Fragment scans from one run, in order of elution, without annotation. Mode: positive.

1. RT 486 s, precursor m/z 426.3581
m/z abundance
95.0859 80
137.1338 53
307.2632 721
308.2657 189
309.2738 53
322.3102 999
323.3122 235
426.3558 181

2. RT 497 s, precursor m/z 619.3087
m/z abundance
499.3594 72
539.3448 50
617.3685 261
619.3091 999

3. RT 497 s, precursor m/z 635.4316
m/z abundance
133.0842 39
635.4326 999

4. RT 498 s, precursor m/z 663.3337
m/z abundance
543.3790 70
661.3965 48
663.3337 999

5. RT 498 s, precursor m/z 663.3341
m/z abundance
543.3893 107
661.3887 53
663.3362 999

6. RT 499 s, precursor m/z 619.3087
m/z abundance
499.3566 103
500.3780 52
617.3697 246
619.3083 999

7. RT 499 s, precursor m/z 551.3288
m/z abundance
133.0880 57
473.3428 93
508.2853 74
548.3217 53
548.3795 317
549.3267 121
549.3890 240
551.3292 999

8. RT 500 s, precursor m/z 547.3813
m/z abundance
184.0744 44
365.1499 27
547.3797 999

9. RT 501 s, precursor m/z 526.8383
m/z abundance
133.0863 999
144.0751 657
221.1363 652
247.2069 968
451.2320 749

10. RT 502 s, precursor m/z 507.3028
m/z abundance
218.0547 45
227.1712 54
247.2039 62
383.1159 50
504.3100 54
504.3595 130
504.7826 67
505.3070 81
505.3624 68
507.3021 999

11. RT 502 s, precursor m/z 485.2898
m/z abundance
243.1182 63
287.1465 51
294.3130 64
309.2771 60
365.1486 101
383.1534 78
401.1736 107
419.1804 90
482.2788 91
482.7880 82
483.2742 85
485.2870 999

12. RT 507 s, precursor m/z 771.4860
m/z abundance
291.2270 20
771.4854 999

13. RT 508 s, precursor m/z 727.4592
m/z abundance
641.3500 8
727.4591 999

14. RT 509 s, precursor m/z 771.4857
m/z abundance
771.4868 999

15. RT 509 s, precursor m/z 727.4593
m/z abundance
287.1479 6
727.4590 999

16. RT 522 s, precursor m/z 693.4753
m/z abundance
133.0895 8
693.4765 999

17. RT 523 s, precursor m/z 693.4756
m/z abundance
693.4760 999

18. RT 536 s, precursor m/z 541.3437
m/z abundance
133.0860 41
144.0739 60
166.0922 51
177.1121 51
283.2634 74
377.2169 44
507.2763 51
541.3447 999

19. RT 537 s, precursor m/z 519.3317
m/z abundance
133.0889 31
144.0757 64
166.0897 61
177.1137 73
221.1374 51
333.1892 31
377.2161 36
385.1820 36
433.1592 34
451.1724 32
457.3152 27
516.8219 30
517.3705 293
519.3310 999

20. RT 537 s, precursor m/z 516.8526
m/z abundance
133.0851 769
144.0791 900
166.0902 530
177.1072 718
188.1028 624
311.2960 980
333.1878 999
377.2133 596
430.3843 605

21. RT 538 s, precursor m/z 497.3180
m/z abundance
133.0864 67
144.0780 65
166.0912 49
177.1125 40
333.1832 42
377.2176 29
494.3123 32
497.3176 999

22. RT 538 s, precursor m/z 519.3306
m/z abundance
221.1410 38
516.8251 39
517.3665 160
519.3309 999

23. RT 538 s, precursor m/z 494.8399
m/z abundance
133.0872 999
144.0768 364
177.1147 462
289.1618 512
333.1849 900
377.2124 410
463.2504 336
472.3032 333

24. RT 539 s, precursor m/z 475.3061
m/z abundance
133.0863 48
144.0760 55
177.1113 32
311.2923 53
333.1855 52
377.2076 27
437.2263 37
472.3040 44
472.8031 32
473.3422 278
475.3063 999

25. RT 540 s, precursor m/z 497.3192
m/z abundance
133.0865 47
144.0775 39
177.1070 44
494.8222 45
497.3177 999

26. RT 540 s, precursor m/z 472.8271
m/z abundance
133.0857 999
166.0903 840
177.1158 914
221.1357 532
282.2844 641
311.2906 636
321.1214 601
333.1838 993

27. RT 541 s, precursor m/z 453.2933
m/z abundance
133.0853 42
144.0760 50
377.2068 64
437.2365 60
450.2816 49
450.7861 69
453.2923 999

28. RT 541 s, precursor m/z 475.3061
m/z abundance
133.0861 58
166.0926 55
177.1126 57
282.2758 121
333.1891 54
377.1889 62
437.2340 60
472.8066 64
473.3447 207
475.3058 999

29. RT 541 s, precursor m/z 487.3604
m/z abundance
487.3611 999

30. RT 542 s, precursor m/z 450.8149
m/z abundance
144.0780 501
177.1134 624
221.1354 458
333.1868 609
377.2119 999

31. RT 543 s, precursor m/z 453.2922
m/z abundance
133.0829 73
453.2921 999

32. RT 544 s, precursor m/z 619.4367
m/z abundance
617.3845 38
619.4360 999

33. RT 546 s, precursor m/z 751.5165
m/z abundance
133.0886 23
751.5162 999

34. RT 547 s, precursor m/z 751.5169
m/z abundance
751.4058 18
751.5162 999

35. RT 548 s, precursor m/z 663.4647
m/z abundance
663.4655 999

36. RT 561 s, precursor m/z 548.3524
m/z abundance
132.1056 36
144.0800 50
176.1259 55
333.1883 36
421.2372 34
545.3972 31
548.3519 999

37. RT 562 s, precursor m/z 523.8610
m/z abundance
117.0934 350
133.0860 833
144.0777 577
166.0905 488
177.1131 999
221.1348 304
327.1971 310
333.1887 706
377.2182 927
419.2154 413

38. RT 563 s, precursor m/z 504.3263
m/z abundance
132.1028 28
133.0897 23
144.0785 27
177.1119 55
289.1626 34
311.3021 23
333.1880 45
375.1961 28
377.2134 66
419.2138 30
463.2409 27
481.2660 30
501.3177 28
501.8188 45
502.3115 23
504.3264 999

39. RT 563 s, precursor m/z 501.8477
m/z abundance
133.0862 950
144.0762 695
177.1143 999
221.1389 500
289.1617 500
309.2784 526
333.1835 487
377.2165 549
499.3660 630

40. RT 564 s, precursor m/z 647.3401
m/z abundance
527.3914 63
645.4243 53
647.3400 999

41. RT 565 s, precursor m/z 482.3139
m/z abundance
133.0852 38
144.0767 31
177.1134 59
221.1405 20
283.1709 18
289.1628 25
333.1885 19
377.2129 34
413.2817 21
419.2131 29
427.2929 22
443.3006 18
479.3003 37
479.8092 49
480.3703 29
482.3137 999

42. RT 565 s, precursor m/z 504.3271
m/z abundance
133.0867 62
144.0744 37
166.0855 52
311.2971 54
501.3284 54
501.3857 99
501.8225 48
502.3777 42
504.3256 999

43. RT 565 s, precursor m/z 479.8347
m/z abundance
133.0852 999
144.0780 438
166.0885 251
177.1133 549
188.1012 454
289.1602 356
333.1875 496
334.1883 234
377.2130 390
419.2226 292
421.2329 245
437.2350 310

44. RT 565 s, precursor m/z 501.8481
m/z abundance
133.0880 999
144.0775 445
166.0939 437
177.1124 783
333.1974 488
499.3660 456

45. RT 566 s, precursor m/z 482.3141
m/z abundance
133.0867 37
144.0811 30
333.1879 29
377.2159 27
397.1916 25
479.3063 25
482.3135 999

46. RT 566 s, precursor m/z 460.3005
m/z abundance
133.0854 40
177.1143 35
457.7950 30
460.3004 999

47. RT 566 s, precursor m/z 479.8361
m/z abundance
133.0881 684
144.0794 526
166.0912 719
177.1097 999
233.0722 541
289.1591 748
333.1834 817
413.2952 576
443.2916 605

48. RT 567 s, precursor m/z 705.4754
m/z abundance
227.2031 32
228.2047 20
229.2037 15
705.4747 999

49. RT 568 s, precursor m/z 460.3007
m/z abundance
177.1104 36
289.1640 43
377.2178 43
457.2906 56
458.3004 35
460.2998 999

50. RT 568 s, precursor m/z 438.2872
m/z abundance
233.0643 135
435.2802 169
435.7792 161
438.2877 999

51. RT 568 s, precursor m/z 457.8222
m/z abundance
177.1112 744
333.1933 999
437.2317 801

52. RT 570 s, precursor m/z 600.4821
m/z abundance
171.1008 30
215.1279 724
216.1335 92
217.1305 43
311.2936 999
312.2977 198
313.3007 47
600.4813 343

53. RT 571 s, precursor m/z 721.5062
m/z abundance
283.2657 23
721.5056 999

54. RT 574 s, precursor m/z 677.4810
m/z abundance
283.2623 12
677.4805 999

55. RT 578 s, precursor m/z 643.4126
m/z abundance
133.0848 98
177.1147 88
188.1010 53
643.4112 999

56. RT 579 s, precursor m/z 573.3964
m/z abundance
199.1317 45
215.1292 226
216.1297 48
297.2845 55
311.2937 247
312.2941 169
570.4720 93
571.4706 55
573.3948 999

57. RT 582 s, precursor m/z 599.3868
m/z abundance
133.0857 118
144.0732 116
177.1102 61
215.1284 52
312.2992 51
333.1854 57
599.3843 999

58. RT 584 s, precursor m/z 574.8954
m/z abundance
133.0862 787
188.1036 999
311.3011 579
333.1902 838
377.2110 657

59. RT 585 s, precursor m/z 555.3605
m/z abundance
133.0862 44
144.0763 67
166.0874 48
177.1095 38
333.1863 34
555.3598 999

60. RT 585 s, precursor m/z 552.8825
m/z abundance
133.0851 651
144.0749 999
166.0884 771
177.1108 577
377.2197 379

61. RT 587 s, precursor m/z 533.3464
m/z abundance
133.0860 61
144.0778 44
166.0880 41
177.1141 55
221.1449 27
299.2956 25
333.1929 38
377.2184 37
481.2485 34
530.3563 25
530.8386 27
531.3726 27
533.3452 999

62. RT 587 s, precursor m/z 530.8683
m/z abundance
133.0868 999
144.0760 375
155.0998 317
166.0891 340
177.1109 771
333.1865 389
525.2907 237

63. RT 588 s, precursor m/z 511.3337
m/z abundance
133.0851 52
144.0755 41
166.0902 56
177.1114 53
188.1042 41
377.2064 55
397.2718 102
439.2741 46
440.2704 37
455.3105 55
511.3338 999

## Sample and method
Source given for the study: Homo sapiens
Mass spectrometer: maXis
Material: child mattress dust
Health: no asthma
Study: Mattress Dust
Repository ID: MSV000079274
